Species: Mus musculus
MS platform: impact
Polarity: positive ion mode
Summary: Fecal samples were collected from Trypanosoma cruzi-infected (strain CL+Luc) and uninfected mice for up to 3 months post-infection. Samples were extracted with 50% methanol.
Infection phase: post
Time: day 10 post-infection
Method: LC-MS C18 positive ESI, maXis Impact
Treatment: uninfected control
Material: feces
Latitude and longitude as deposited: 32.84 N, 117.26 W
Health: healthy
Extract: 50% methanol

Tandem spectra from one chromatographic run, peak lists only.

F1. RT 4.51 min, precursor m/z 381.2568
• (81.0758 665)
• (86.1013 867)
• (95.0902 1129)
• (103.0808 1603)
• (105.0388 687)
• (109.1059 965)
• (110.0747 638)
• (119.0910 698)
• (120.0863 900)
• (129.0727 872)
• (131.0747 10000)
• (149.1396 725)
• (175.1152 807)
• (185.1030 894)
• (185.1359 693)
• (213.1314 1516)
• (231.1389 2089)
• (381.2619 1543)

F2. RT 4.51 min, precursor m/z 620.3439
• (148.0080 1727)
• (206.1216 10000)
• (207.1234 1417)
• (277.1942 7827)
• (278.1983 1766)
• (343.1686 1395)
• (373.1777 2830)
• (454.2726 8105)
• (455.2690 2520)
• (466.2361 9609)
• (467.2423 4971)
• (468.2509 2974)
• (472.2831 6431)
• (473.2853 2529)
• (484.2502 2322)
• (502.2643 2637)
• (520.2724 2325)
• (591.3172 2869)

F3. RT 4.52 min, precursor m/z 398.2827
• (81.0763 578)
• (95.0925 517)
• (103.0804 2563)
• (109.1063 726)
• (110.0786 637)
• (117.0958 555)
• (120.0872 551)
• (121.1057 524)
• (131.0749 7773)
• (132.0796 1085)
• (133.1011 575)
• (147.0849 510)
• (175.0754 643)
• (331.2112 10000)
• (361.2910 962)
• (364.2877 886)
• (381.3132 555)
• (396.2437 657)

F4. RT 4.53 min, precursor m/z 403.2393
• (331.2122 10000)
• (332.2157 1677)

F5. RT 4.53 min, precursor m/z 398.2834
• (85.0710 436)
• (103.0807 2103)
• (107.0879 379)
• (109.1070 576)
• (117.0952 793)
• (131.0750 9668)
• (132.0775 798)
• (147.0854 355)
• (161.1351 398)
• (175.1370 363)
• (189.1161 365)
• (331.2121 10000)
• (362.2766 395)
• (363.3028 360)
• (364.2868 698)
• (381.3157 528)
• (395.2418 363)
• (396.2470 387)

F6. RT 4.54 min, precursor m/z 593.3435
• (227.1478 319)
• (337.2560 995)
• (343.1684 10000)
• (344.1747 5713)
• (345.1786 1151)
• (462.2697 2091)
• (463.2743 410)
• (466.2373 595)
• (467.2428 616)
• (468.2511 1130)
• (469.2584 861)
• (470.2648 476)
• (591.3192 1869)

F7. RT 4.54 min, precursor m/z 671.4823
• (86.1025 2539)
• (187.1479 3186)
• (199.1845 5464)
• (201.1280 1877)
• (215.1418 3215)
• (227.1801 10000)
• (245.1878 1368)
• (296.2000 2281)
• (314.2074 1417)
• (326.2485 1967)
• (328.2276 1495)
• (409.2817 3931)
• (410.2878 1133)
• (427.2948 3911)
• (445.1628 1504)
• (522.3682 1245)
• (536.2335 2617)
• (540.3776 1328)

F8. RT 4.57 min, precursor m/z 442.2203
• (110.0741 623)
• (137.0645 10000)
• (138.0685 836)
• (177.0591 1239)
• (179.0750 1212)
• (201.0587 1940)
• (250.1465 5005)
• (251.1517 965)
• (256.0648 1266)
• (263.0702 545)
• (265.0848 596)
• (267.1721 2366)
• (291.0663 1178)
• (298.1128 542)
• (323.0949 6372)
• (324.0976 1724)
• (422.1618 1462)
• (439.1900 1415)

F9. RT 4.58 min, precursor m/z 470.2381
• (110.0760 317)
• (120.0855 397)
• (164.0756 354)
• (228.0527 359)
• (259.1090 300)
• (261.1276 2395)
• (345.1479 10000)
• (346.1512 3142)
• (347.1559 300)
• (351.1879 359)

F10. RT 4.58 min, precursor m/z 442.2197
• (107.0907 794)
• (124.0805 959)
• (131.0780 1176)
• (137.0652 10000)
• (140.1121 794)
• (175.1244 881)
• (177.0588 814)
• (201.0582 1088)
• (206.1201 794)
• (250.1480 3860)
• (256.0664 1134)
• (267.1727 1881)
• (291.0691 856)
• (323.0920 4675)
• (324.1006 1417)
• (375.2389 845)
• (422.1639 1335)
• (439.1916 1840)

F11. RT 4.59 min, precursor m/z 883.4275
• (137.0645 542)
• (250.1465 881)
• (267.1736 516)
• (298.1114 438)
• (315.1371 1642)
• (323.0947 6909)
• (324.0966 1377)
• (422.1621 1638)
• (437.1758 772)
• (439.1886 4929)
• (440.1925 1232)
• (493.1988 1172)
• (589.2561 1781)
• (590.2592 837)
• (615.2374 939)
• (617.2515 10000)
• (618.2546 3992)
• (619.2570 741)

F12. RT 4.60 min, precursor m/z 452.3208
• (86.1019 581)
• (109.1055 550)
• (110.0769 4412)
• (133.0335 702)
• (137.0647 1105)
• (145.1040 511)
• (156.0807 4587)
• (157.0857 433)
• (159.1208 548)
• (173.1380 433)
• (253.1968 518)
• (351.1884 535)
• (397.3145 535)
• (406.3119 2686)
• (407.3111 1008)
• (449.2644 563)
• (450.2960 1353)
• (452.3147 10000)
